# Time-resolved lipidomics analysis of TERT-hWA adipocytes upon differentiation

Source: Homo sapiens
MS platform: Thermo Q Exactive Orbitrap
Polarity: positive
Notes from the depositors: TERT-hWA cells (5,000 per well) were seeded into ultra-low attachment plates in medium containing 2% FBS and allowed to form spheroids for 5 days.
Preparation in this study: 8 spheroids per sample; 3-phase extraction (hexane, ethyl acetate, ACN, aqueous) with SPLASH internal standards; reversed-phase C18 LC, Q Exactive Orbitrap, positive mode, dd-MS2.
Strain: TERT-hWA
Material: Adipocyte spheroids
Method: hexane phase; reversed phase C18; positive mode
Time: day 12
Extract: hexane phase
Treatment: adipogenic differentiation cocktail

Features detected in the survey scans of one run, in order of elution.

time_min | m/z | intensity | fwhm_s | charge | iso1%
31.37 | 341.1944 | 3.9e4 | 29 | - | -
31.41 | 267.2686 | 5.0e4 | 29 | - | -
31.46 | 425.2153 | 1.1e5 | 665 | - | -
31.46 | 384.2081 | 9.4e4 | 606 | - | -
31.46 | 337.2354 | 7.8e4 | 635 | - | -
31.46 | 773.2752 | 5.7e4 | 79 | - | -
31.46 | 310.2004 | 4.7e4 | 29 | - | -
31.46 | 832.2418 | 4.4e4 | 37 | - | -
31.50 | 504.3483 | 6.2e4 | 48 | - | -
31.50 | 631.8097 | 5.0e4 | 42 | - | -
31.50 | 415.3168 | 4.7e4 | 19 | - | -
31.55 | 554.4633 | 3.1e5 | 258 | - | -
31.55 | 415.2730 | 1.2e5 | 266 | - | -
31.55 | 371.8850 | 6.4e4 | 183 | - | -
31.55 | 258.1704 | 6.0e4 | 207 | - | -
31.55 | 305.1722 | 5.5e4 | 69 | - | -
31.59 | 281.1364 | 5.8e4 | 146 | - | -
31.59 | 271.1896 | 5.5e4 | 189 | - | -
31.63 | 604.7905 | 5.7e4 | 189 | - | -
31.63 | 320.2434 | 5.2e4 | 48 | - | -
31.63 | 553.1982 | 4.8e4 | 13 | - | -
31.68 | 606.7880 | 5.7e4 | 135 | - | -
31.68 | 278.2692 | 5.0e4 | 64 | - | -
31.72 | 283.2264 | 6.9e4 | 630 | - | -
31.72 | 751.5627 | 5.2e4 | 37 | - | -
31.72 | 256.0796 | 4.5e4 | 48 | - | -
31.77 | 441.2983 | 3.1e5 | 633 | - | -
31.77 | 495.8345 | 7.6e4 | 633 | - | -
31.77 | 377.3267 | 6.9e4 | 646 | - | -
31.77 | 290.2845 | 6.4e4 | 715 | - | -
31.77 | 638.6566 | 5.3e4 | 61 | - | -
31.77 | 312.2386 | 4.3e4 | 29 | - | -
31.81 | 469.3297 | 1.5e5 | 611 | 1 | 33
31.81 | 313.1621 | 9.2e4 | 665 | - | -
31.81 | 385.2353 | 8.6e4 | 332 | - | -
31.81 | 338.2324 | 7.9e4 | 560 | - | -
31.81 | 454.2937 | 5.4e4 | 53 | - | -
31.81 | 378.9007 | 5.3e4 | 35 | - | -
31.81 | 317.1360 | 5.2e4 | 85 | - | -
31.81 | 295.1156 | 5.1e4 | 16 | - | -
